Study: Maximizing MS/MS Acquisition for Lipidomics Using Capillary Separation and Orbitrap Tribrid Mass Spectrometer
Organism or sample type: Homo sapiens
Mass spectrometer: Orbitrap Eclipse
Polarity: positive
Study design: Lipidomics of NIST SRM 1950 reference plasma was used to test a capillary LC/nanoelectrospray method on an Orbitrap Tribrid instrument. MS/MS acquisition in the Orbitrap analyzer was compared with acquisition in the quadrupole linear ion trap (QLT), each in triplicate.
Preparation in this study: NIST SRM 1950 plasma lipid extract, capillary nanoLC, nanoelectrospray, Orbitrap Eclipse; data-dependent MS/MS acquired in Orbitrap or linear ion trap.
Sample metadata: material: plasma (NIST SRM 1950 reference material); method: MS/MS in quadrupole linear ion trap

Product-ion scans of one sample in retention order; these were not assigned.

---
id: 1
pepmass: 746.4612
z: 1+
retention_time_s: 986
mass: [184.0591, 224.2711, 250.1910, 268.1760, 133.0900, 89.0981]
relInt: [100, 11, 6, 4, 3, 2]

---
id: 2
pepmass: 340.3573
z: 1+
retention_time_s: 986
mass: [283.2600, 102.0760, 284.1601, 56.9801, 282.3060, 83.0861, 84.0741, 69.0300, 95.1140, 81.0890, 109.0971, 121.0660, 54.9441, 71.0380, 85.0950, 67.0141, 70.0300, 96.1040, 82.0200, 136.1080, 135.1431, 149.0910, 164.1391, 110.1320, 150.0940, 177.1200, 57.9640, 266.2280, 100.1220, 125.0970, 182.0741, 112.0410, 124.0871, 305.2750, 161.1360]
relInt: [100, 51, 22, 18, 16, 15, 15, 15, 13, 11, 8, 7, 7, 7, 6, 5, 5, 5, 4, 4, 4, 4, 4, 4, 3, 3, 3, 3, 3, 3, 2, 2, 2, 2, 2]

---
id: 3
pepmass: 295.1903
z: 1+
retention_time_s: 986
mass: [224.9820, 90.9850, 72.9761, 56.9911, 227.0511, 81.1070, 221.0910, 109.1220, 83.0670, 133.1301, 123.0970, 277.1811, 68.9751, 97.0981, 249.2070, 71.0790, 137.0811, 222.0290, 85.0580, 175.1690, 239.1750, 54.9910, 67.0341, 193.1131, 165.1020, 111.0340]
relInt: [100, 23, 22, 17, 17, 6, 6, 5, 5, 4, 4, 4, 4, 4, 4, 3, 3, 3, 3, 3, 3, 3, 2, 2, 2, 2]

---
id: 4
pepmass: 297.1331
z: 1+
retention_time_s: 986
mass: [227.0170, 83.1171, 56.9731, 81.0660, 69.0581, 111.1280, 109.0940, 121.0920, 54.9510, 135.0591, 71.0321, 133.0600, 225.1030, 93.0640, 149.0930, 107.1000, 283.0320, 123.0780, 279.2480, 66.9910, 73.0751, 247.2370, 85.0770, 281.0640, 163.0930, 90.9810, 228.9811, 139.0070, 265.1330, 226.0540, 255.1120, 79.0931, 125.0311, 241.1360, 191.1370, 153.1010]
relInt: [100, 71, 71, 66, 63, 53, 51, 49, 49, 47, 47, 44, 41, 31, 30, 30, 29, 29, 27, 25, 24, 24, 22, 22, 19, 18, 18, 16, 16, 15, 14, 14, 13, 13, 12, 12]

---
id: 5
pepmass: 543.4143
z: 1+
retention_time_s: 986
mass: [184.0341, 104.1281, 525.4221, 86.0790, 484.2900, 271.8470, 258.0730, 483.1010]
relInt: [100, 83, 19, 5, 5, 4, 3, 2]

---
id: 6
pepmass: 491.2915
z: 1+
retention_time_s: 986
mass: [380.2111, 436.1851, 363.2031, 362.1270, 419.2600, 379.2600, 324.0760, 323.1000, 435.1570, 361.1760, 147.0050, 307.1040, 475.3191, 346.3160, 306.0630, 193.1210, 418.2111, 433.3250, 56.9680, 305.0050, 474.4131, 448.3391, 149.1070, 202.0810, 88.1010, 194.1940, 285.0810, 102.0611, 150.0191, 305.3410, 123.1430, 184.2120, 351.2360, 418.8670]
relInt: [100, 97, 64, 40, 36, 32, 29, 21, 17, 16, 14, 14, 12, 12, 9, 8, 8, 7, 5, 5, 4, 4, 4, 4, 4, 3, 3, 3, 3, 2, 2, 2, 2, 2]

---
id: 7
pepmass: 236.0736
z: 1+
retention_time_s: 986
mass: [219.0280, 140.9920, 95.0530, 57.0591, 180.1350, 104.0480, 178.9940, 57.9970, 56.0150, 77.0130, 105.0140, 133.0711, 59.0030, 158.9611, 124.0940, 218.1820, 101.9910, 171.0800, 107.0100, 86.9080, 123.0370, 189.9780, 135.0750, 110.1031, 120.9541, 96.0321, 66.9591, 81.0540, 122.1311, 208.1671, 74.0590, 70.9650]
relInt: [100, 55, 43, 34, 22, 13, 12, 11, 11, 9, 8, 7, 6, 6, 5, 4, 4, 3, 3, 3, 3, 3, 3, 3, 3, 2, 2, 2, 2, 2, 2, 2]

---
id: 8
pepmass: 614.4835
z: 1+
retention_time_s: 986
mass: [133.1091, 89.0741, 270.2401, 177.0470, 415.3170, 271.1721, 104.0870, 221.1801, 70.9760, 85.0110, 327.1151, 596.5660, 597.4861, 283.1810, 466.8410, 543.3181, 193.1291, 568.4970, 265.1880, 117.1100, 487.4201, 227.2680, 211.0310, 272.2940, 371.3060, 179.0371, 490.2860, 300.0940, 151.0441, 87.0170, 73.0560, 569.8730, 355.0450, 111.0860, 512.3511, 359.0591]
relInt: [100, 95, 64, 38, 32, 10, 10, 7, 7, 7, 6, 6, 6, 5, 5, 4, 4, 4, 4, 3, 3, 3, 3, 3, 3, 3, 3, 3, 3, 3, 3, 3, 2, 2, 2, 2]

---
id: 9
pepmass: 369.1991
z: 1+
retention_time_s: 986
mass: [149.0750, 299.0270, 167.0201, 313.2080, 327.0270, 85.0481, 281.0131, 57.0401, 163.9991, 225.0500, 73.0350, 91.0560, 324.2681, 119.1421, 283.1720, 257.0490, 351.2841, 165.0640, 95.1290, 69.0251, 71.0550, 81.0980, 135.0670, 307.3440, 83.0830, 146.9680, 123.1170, 295.1850, 109.0920, 197.1490, 163.0231]
relInt: [100, 96, 78, 60, 38, 38, 17, 13, 10, 8, 8, 7, 7, 5, 4, 4, 4, 4, 4, 4, 3, 3, 3, 3, 3, 3, 3, 2, 2, 2, 2]

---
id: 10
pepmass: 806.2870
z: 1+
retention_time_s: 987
mass: [788.3240, 184.0490, 104.0401, 86.9830, 86.0310, 623.5291, 787.8630, 147.1200, 421.1711, 717.0680, 241.9990, 614.3801, 125.0490, 177.1150, 270.0730, 448.4110, 689.4440, 591.0820, 468.0650, 305.2410, 762.4200, 511.1671, 251.0270, 735.5621, 239.2770, 151.9360, 617.9020, 135.1011, 743.0311, 224.1101, 660.5190, 250.2201, 149.1010, 144.9840, 728.1611, 249.2151]
relInt: [100, 89, 11, 9, 8, 7, 6, 5, 5, 4, 4, 4, 4, 4, 4, 4, 3, 3, 3, 3, 3, 3, 3, 3, 3, 3, 3, 3, 3, 3, 3, 3, 3, 3, 3, 3]

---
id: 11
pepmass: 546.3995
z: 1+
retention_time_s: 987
mass: [184.1130, 308.3210, 104.1161, 88.0920, 487.2650, 133.1080, 528.4191, 89.0120, 291.1680, 307.1790, 121.0790, 105.0910, 396.4100, 403.2710, 71.0530, 165.0030, 529.3600, 440.3470, 86.0910, 486.3580, 209.0410, 247.1601, 484.4200, 177.1800, 85.0701, 307.8521, 185.0370, 397.3440, 119.0221, 352.3310, 122.1210, 210.0851, 282.1840, 186.0741, 102.0760, 87.1060]
relInt: [100, 97, 75, 30, 23, 20, 20, 18, 13, 13, 10, 10, 9, 9, 9, 8, 8, 8, 8, 8, 7, 7, 7, 6, 6, 6, 6, 5, 4, 3, 3, 3, 3, 3, 3, 3]

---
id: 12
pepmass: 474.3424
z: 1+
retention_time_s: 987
mass: [265.2791, 125.0800, 247.2390, 135.0851, 397.3930, 158.9890, 95.0940, 337.1390, 149.1651, 457.3810, 123.0890, 97.0690, 115.0460, 270.3200, 83.0330, 345.0860, 56.9340, 60.0000, 203.0520, 127.0720, 81.0150, 109.1140, 202.1631, 102.1090, 151.1010, 184.9740, 195.0471, 418.1981, 400.8871, 133.0990, 66.9781, 107.0810, 264.9050, 401.3181, 285.2210, 147.0900]
relInt: [100, 30, 26, 21, 18, 13, 12, 11, 11, 10, 10, 10, 9, 9, 9, 8, 8, 7, 7, 7, 7, 7, 7, 6, 6, 6, 6, 6, 6, 5, 5, 5, 5, 5, 5, 5]

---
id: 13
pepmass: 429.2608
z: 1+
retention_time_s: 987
mass: [85.0210, 370.3351, 85.9901, 358.9800, 59.9691, 203.1110, 204.1250, 205.1201, 57.0051, 73.0290, 71.0841, 133.0760, 167.0120, 369.3410, 139.1140, 317.2210, 91.0890, 149.0271, 140.0670, 144.0470, 99.0370, 268.2390, 186.1411, 185.0660, 95.0440, 301.1650, 61.0410, 121.1421, 111.0990]
relInt: [100, 23, 16, 14, 14, 11, 10, 6, 5, 5, 5, 5, 4, 4, 4, 4, 4, 3, 3, 3, 3, 3, 3, 3, 2, 2, 2, 2, 2]

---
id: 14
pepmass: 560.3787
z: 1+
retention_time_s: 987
mass: [397.3151, 285.3250, 413.2900, 184.9960, 270.3140, 315.2231, 104.0851, 501.2231, 85.0800, 187.0650, 95.0300, 183.9610, 111.0810, 211.2401, 67.0071, 297.2770, 525.2000, 123.0970, 100.9980, 86.0540, 411.2060, 129.1031, 109.0890, 133.0370, 542.1671, 305.1760, 396.8380]
relInt: [100, 32, 30, 27, 25, 17, 16, 16, 8, 7, 5, 5, 5, 4, 4, 3, 3, 3, 2, 2, 2, 2, 2, 2, 2, 2, 2]

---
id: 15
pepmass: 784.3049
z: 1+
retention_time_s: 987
mass: [311.3160, 184.1260, 310.2711, 95.0910, 111.0570, 109.1461, 268.1990, 80.9550, 185.1180, 122.9531, 165.1680, 307.1610, 104.0791, 250.1190, 69.0710, 249.2861, 137.1460, 293.2330, 127.0410, 96.0630, 267.1510, 86.0140, 239.0100, 85.0730, 270.1060, 125.0131, 427.1980, 195.1210, 767.3750, 738.7900, 750.4160, 757.5430, 311.9641, 128.9750, 621.3940, 263.1180]
relInt: [100, 64, 42, 12, 12, 10, 9, 9, 7, 7, 6, 6, 5, 5, 5, 5, 5, 4, 4, 4, 4, 4, 4, 4, 3, 3, 3, 3, 3, 3, 3, 3, 3, 2, 2, 2]

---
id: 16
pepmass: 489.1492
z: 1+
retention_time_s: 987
mass: [359.1130, 303.0830, 433.2021, 348.3881, 105.0321, 377.1711, 411.1170, 415.1461, 123.0260, 319.1360, 375.2610, 471.3441, 347.3220, 418.9250, 346.1700, 61.9270, 119.1240]
relInt: [100, 39, 36, 30, 14, 13, 11, 11, 9, 8, 7, 7, 5, 4, 3, 2, 2]

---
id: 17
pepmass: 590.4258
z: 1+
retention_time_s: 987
mass: [381.3351, 158.9771, 427.4370, 89.0120, 133.0970, 270.2930, 291.2920, 308.2661, 165.0370, 184.0520, 247.1470, 573.3701, 184.9910, 121.0620, 71.0370, 177.0721, 102.1210, 441.3240, 573.7230, 351.2901, 396.2721, 147.0480, 132.1560, 352.2910, 265.2240, 90.0590, 484.2310, 111.0481, 440.1450, 271.1951, 61.0010, 359.2370, 86.9780, 572.2921, 95.0540, 163.0491]
relInt: [100, 89, 56, 50, 47, 44, 41, 34, 23, 19, 19, 18, 16, 11, 11, 11, 11, 10, 9, 9, 8, 7, 7, 7, 7, 7, 7, 7, 6, 6, 6, 6, 6, 6, 5, 5]

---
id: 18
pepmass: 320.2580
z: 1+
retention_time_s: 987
mass: [320.2620, 111.1330, 133.0800, 257.0981, 56.9131, 146.9550, 71.0350, 68.9610, 89.0390, 98.9441, 95.1000, 187.1610, 81.0810, 303.0521, 86.9610, 160.9551, 215.2051, 105.0621, 120.9561, 285.1790, 119.1340, 199.0100, 264.2691, 190.0901, 189.1900, 175.1510, 97.1130, 159.0800, 267.0681, 57.9620, 102.0230, 123.1511, 144.9890, 196.0181, 225.2020, 173.0970]
relInt: [100, 74, 69, 47, 31, 30, 25, 25, 22, 15, 15, 12, 12, 11, 10, 10, 10, 10, 10, 10, 9, 9, 9, 9, 8, 8, 7, 7, 7, 6, 6, 6, 6, 6, 6, 6]

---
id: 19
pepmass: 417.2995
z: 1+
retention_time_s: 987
mass: [148.9780, 68.9830, 149.9300, 119.0520, 56.9401, 83.0581, 85.0331, 120.1200, 71.0410, 141.9841, 400.2650, 401.1730, 70.0000, 97.0940, 80.9670, 270.3090, 67.0470, 125.0760, 362.2520, 390.2120, 109.1460, 95.1111, 383.3051, 121.1551, 203.1410, 340.1460, 122.9740, 277.1150, 191.0021, 111.0220, 73.9931, 72.0120, 101.0270, 84.0790, 102.1070, 372.3701]
relInt: [100, 62, 43, 41, 39, 34, 31, 31, 31, 27, 26, 25, 18, 15, 15, 14, 13, 12, 11, 11, 11, 11, 10, 10, 10, 10, 10, 9, 9, 8, 8, 7, 7, 7, 7, 7]

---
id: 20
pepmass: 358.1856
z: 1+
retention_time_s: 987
mass: [99.0240, 269.1071, 54.9520, 225.1440, 81.0540, 73.0200]
relInt: [100, 14, 6, 5, 3, 2]

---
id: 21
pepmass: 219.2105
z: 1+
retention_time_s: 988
mass: [95.0210, 140.9881, 77.0171, 105.0471, 121.1411, 135.0681, 93.1290, 107.0910, 81.0840, 177.0780, 79.0100, 149.0950, 67.0610, 163.1001, 109.0650, 69.0750]
relInt: [100, 35, 19, 15, 12, 7, 7, 6, 5, 4, 4, 4, 3, 3, 2, 2]

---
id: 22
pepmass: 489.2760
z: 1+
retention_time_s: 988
mass: [359.1641, 348.3581, 303.0481, 433.1901, 270.3070, 271.3150, 415.1680, 104.9520, 377.1981, 411.1570, 123.0380, 346.3660, 347.3011, 471.3720, 319.1370, 375.1581, 418.9670, 61.9501, 262.9510, 321.0701, 119.1360, 74.1020, 400.7950, 393.0350, 453.1430]
relInt: [100, 45, 44, 44, 16, 16, 16, 15, 14, 12, 12, 11, 10, 9, 9, 8, 5, 3, 3, 2, 2, 2, 2, 2, 2]

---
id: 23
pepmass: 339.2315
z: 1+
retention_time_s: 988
mass: [283.2161, 68.9990, 83.1190, 95.1100, 57.0271, 97.1360, 81.0770, 109.0890, 54.9901, 121.1220, 66.9721, 135.1241, 71.0281, 111.1250, 123.0831, 149.1160, 107.1391, 93.0830, 85.0451, 265.2190, 175.0350, 125.0900, 321.2440, 163.1240, 322.2900, 78.9940, 177.1521, 147.0491, 137.1420, 304.2810, 247.1580, 151.1111, 139.0650, 133.0591, 101.0670, 100.1100]
relInt: [100, 51, 50, 46, 43, 43, 32, 28, 23, 23, 20, 19, 17, 15, 13, 13, 11, 10, 10, 9, 8, 8, 7, 7, 7, 6, 5, 5, 5, 4, 4, 4, 3, 3, 3, 3]

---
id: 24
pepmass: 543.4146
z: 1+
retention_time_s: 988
mass: [104.0380, 485.3120, 184.0500, 526.3940, 146.9620, 185.0750, 339.3070, 105.0430, 397.3890]
relInt: [100, 89, 57, 9, 7, 5, 4, 3, 3]

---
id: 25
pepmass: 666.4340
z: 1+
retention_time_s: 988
mass: [184.0370]
relInt: [100]

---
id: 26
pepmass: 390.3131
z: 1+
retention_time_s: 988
mass: [355.0781, 148.9400, 319.2980, 149.9440, 285.0551, 81.0230, 68.9840, 111.0910, 336.3910, 57.0290, 123.0720, 301.2470, 120.9911, 284.7550, 94.9940, 73.0340, 109.0090, 147.0010, 290.1060, 70.9810, 85.0960, 137.0760, 91.0820, 167.1301, 99.1150, 135.1500, 372.2120, 142.1651, 219.1970, 139.1100, 193.1680, 67.0061, 107.1170, 330.3840, 125.1441, 70.0040]
relInt: [100, 38, 32, 19, 18, 15, 13, 12, 12, 12, 12, 12, 11, 10, 10, 10, 10, 8, 8, 8, 8, 7, 7, 6, 6, 5, 5, 5, 5, 4, 4, 4, 4, 4, 4, 4]

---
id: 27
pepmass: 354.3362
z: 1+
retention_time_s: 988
mass: [56.9590, 69.0900, 296.3210, 111.0900, 81.0910, 109.0691, 71.0920, 95.1040, 85.0771, 319.1660, 58.8940, 282.3391, 336.2680, 103.1140, 135.0670, 86.9710, 337.2671, 54.9041, 121.1230, 298.2760, 137.1170, 301.2420, 125.1661, 122.8890, 203.1060, 88.0340, 179.1300, 133.1070, 141.0140, 73.0460, 66.9651, 175.0200, 309.3521, 326.2690, 312.3780, 193.2111]
relInt: [100, 89, 86, 73, 70, 69, 67, 67, 66, 65, 54, 44, 44, 40, 40, 40, 39, 36, 34, 34, 32, 29, 28, 28, 27, 25, 25, 24, 24, 24, 24, 22, 22, 21, 21, 18]

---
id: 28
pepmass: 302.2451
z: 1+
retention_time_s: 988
mass: [99.0510, 102.0240, 213.1180, 123.0370, 202.1051, 54.9660, 141.1201, 57.0041, 162.0311, 81.0731, 285.1251, 95.0831, 69.0510, 109.1341, 107.0870, 84.9801, 174.1020, 162.9560, 145.0630, 58.0120, 267.2251, 249.0581, 242.1241, 284.1490, 70.9511, 243.0371, 143.1341, 120.9260, 66.9861, 246.1710, 117.0611, 83.1100]
relInt: [100, 25, 16, 13, 11, 10, 9, 6, 5, 5, 4, 4, 4, 3, 3, 3, 3, 3, 3, 3, 3, 3, 3, 3, 3, 2, 2, 2, 2, 2, 2, 2]

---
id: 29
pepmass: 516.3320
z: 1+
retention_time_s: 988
mass: [102.1130, 270.2600, 104.1200, 119.0971, 457.1941, 159.0260, 415.1740, 84.9650, 271.1180, 383.3240, 71.0800, 100.1400, 397.3900, 498.5580, 498.2040, 132.9760, 89.0110, 480.1810, 73.9821, 327.1400, 123.1400, 155.0071, 227.1331, 88.0400, 117.0610, 97.1090, 108.9350, 412.7180, 305.0870, 456.1781, 98.8861, 479.0500, 499.2840, 224.2140, 485.3271, 339.1860]
relInt: [100, 32, 25, 24, 13, 10, 7, 7, 7, 7, 7, 6, 6, 6, 5, 5, 5, 4, 4, 4, 3, 3, 3, 3, 3, 3, 3, 3, 3, 3, 2, 2, 2, 2, 2, 2]

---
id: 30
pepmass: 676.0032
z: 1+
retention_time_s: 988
mass: [552.0151, 198.1131, 509.9740, 467.9010, 425.8280, 383.7060, 524.8760, 184.1010, 137.1570, 95.1201, 398.7730, 81.0800, 482.8550, 525.2410, 355.7840, 399.6890, 583.8350, 382.8600, 440.9770, 180.0540, 467.1650, 216.0731, 483.8411, 370.6930, 97.0490, 384.2230, 551.5490, 584.2600, 271.1880, 424.9041, 440.1111, 384.8181, 155.0381, 371.6631, 466.6891, 355.4350]
relInt: [100, 97, 85, 78, 65, 56, 47, 39, 39, 38, 29, 25, 25, 21, 18, 18, 16, 16, 15, 15, 15, 14, 12, 12, 11, 11, 10, 10, 10, 9, 9, 9, 8, 8, 8, 8]

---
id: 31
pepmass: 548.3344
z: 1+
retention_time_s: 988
mass: [184.0300, 530.4260, 407.3401, 505.2380, 487.2850, 333.2720, 86.0390, 119.1320, 365.3080, 258.0800]
relInt: [100, 21, 15, 8, 7, 7, 6, 4, 3, 3]

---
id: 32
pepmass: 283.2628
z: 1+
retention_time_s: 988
mass: [143.1160, 142.1580, 88.1021, 89.1050, 54.9600, 57.0210, 71.0250, 68.9690, 84.0210, 97.0790, 202.1070, 95.1141, 85.0090, 81.0270, 55.9860, 83.0510, 93.0660, 109.0770, 69.9250, 82.0321, 266.2080, 57.9690, 71.9651, 125.0101, 176.1481, 135.1610, 248.2580, 228.0631]
relInt: [100, 90, 45, 25, 18, 15, 10, 8, 6, 6, 6, 6, 6, 5, 5, 4, 4, 4, 3, 3, 3, 2, 2, 2, 2, 2, 2, 2]

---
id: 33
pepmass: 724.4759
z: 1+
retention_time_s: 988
mass: [184.0430, 270.3391, 88.0310, 653.5840, 541.3560, 86.0520, 690.6931, 401.2961, 479.1690, 481.2841, 665.2311, 271.3380, 94.9990, 503.3950, 707.5130, 599.4000, 365.4460, 476.0171, 675.4790, 284.0310, 463.2900, 576.3020, 529.5780, 123.1610, 651.3591, 115.1100, 520.3540, 325.6540, 270.8470, 706.1570, 429.3020, 558.5440]
relInt: [100, 81, 21, 7, 6, 5, 4, 4, 3, 3, 3, 3, 3, 3, 3, 3, 3, 2, 2, 2, 2, 2, 2, 2, 2, 2, 2, 2, 2, 2, 2, 2]

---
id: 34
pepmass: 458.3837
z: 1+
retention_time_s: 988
mass: [308.2891, 127.1480, 352.3061, 121.0521, 315.0510, 203.1030, 133.0600, 315.3830, 89.0320, 194.0990, 316.2020, 181.1410, 109.0881, 396.2480, 71.0120, 165.0491, 209.1091, 441.4410, 199.1951, 56.9620, 440.4861, 423.3150, 152.9850, 110.9890, 102.0290, 367.0710, 88.1120, 185.0391, 308.8230, 247.1560, 291.2230, 164.0790, 405.3271]
relInt: [100, 15, 9, 9, 9, 8, 8, 6, 6, 6, 6, 6, 5, 5, 5, 4, 4, 4, 4, 4, 3, 3, 3, 3, 3, 3, 3, 2, 2, 2, 2, 2, 2]

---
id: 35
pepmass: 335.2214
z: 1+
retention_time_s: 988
mass: [148.9790, 85.0801, 56.9871, 123.0380, 95.0810, 81.0591, 109.0631, 121.0620, 279.0091, 66.9601, 71.0330, 202.0461, 69.0000, 135.1650, 285.2740, 177.0551, 83.0471, 317.1760, 137.1150, 145.1171, 111.1031, 83.9721, 124.0570, 218.9880, 138.9941, 165.0170, 225.1701, 99.0580, 147.0630, 133.1611, 166.9480, 54.9701, 107.1210, 159.0510, 299.2460, 221.2011]
relInt: [100, 36, 18, 16, 13, 11, 10, 9, 9, 8, 8, 7, 6, 6, 5, 5, 5, 5, 4, 4, 3, 3, 3, 3, 3, 3, 3, 3, 3, 3, 3, 3, 3, 3, 3, 3]

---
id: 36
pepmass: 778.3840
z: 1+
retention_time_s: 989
mass: [142.0370, 88.0721, 581.1871, 637.4480, 238.2200, 184.0110, 256.1831, 525.1440, 264.2830, 580.7921]
relInt: [100, 15, 15, 11, 8, 6, 4, 3, 3, 2]

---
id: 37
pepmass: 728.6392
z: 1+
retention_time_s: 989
mass: [270.3100, 271.3101, 272.3160, 184.0141, 270.8930, 269.8791, 271.8700]
relInt: [100, 88, 32, 22, 3, 3, 2]

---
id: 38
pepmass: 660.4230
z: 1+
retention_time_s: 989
mass: [184.0251, 86.0790, 271.2730]
relInt: [100, 3, 2]

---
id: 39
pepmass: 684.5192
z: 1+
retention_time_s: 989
mass: [270.3220, 271.3030, 119.0691, 570.6290, 120.0950, 135.0720, 136.0880, 358.9370, 360.0130, 416.3280, 84.9960, 415.2190, 71.0991, 184.0730]
relInt: [100, 85, 55, 22, 16, 10, 5, 3, 3, 3, 3, 3, 2, 2]

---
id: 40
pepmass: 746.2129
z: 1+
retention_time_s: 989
mass: [224.1570, 250.1911, 268.2090, 232.1940, 184.0361, 133.1291, 222.1691, 140.1140, 123.1320, 81.0501, 206.0760]
relInt: [100, 34, 15, 8, 5, 4, 4, 3, 3, 3, 2]
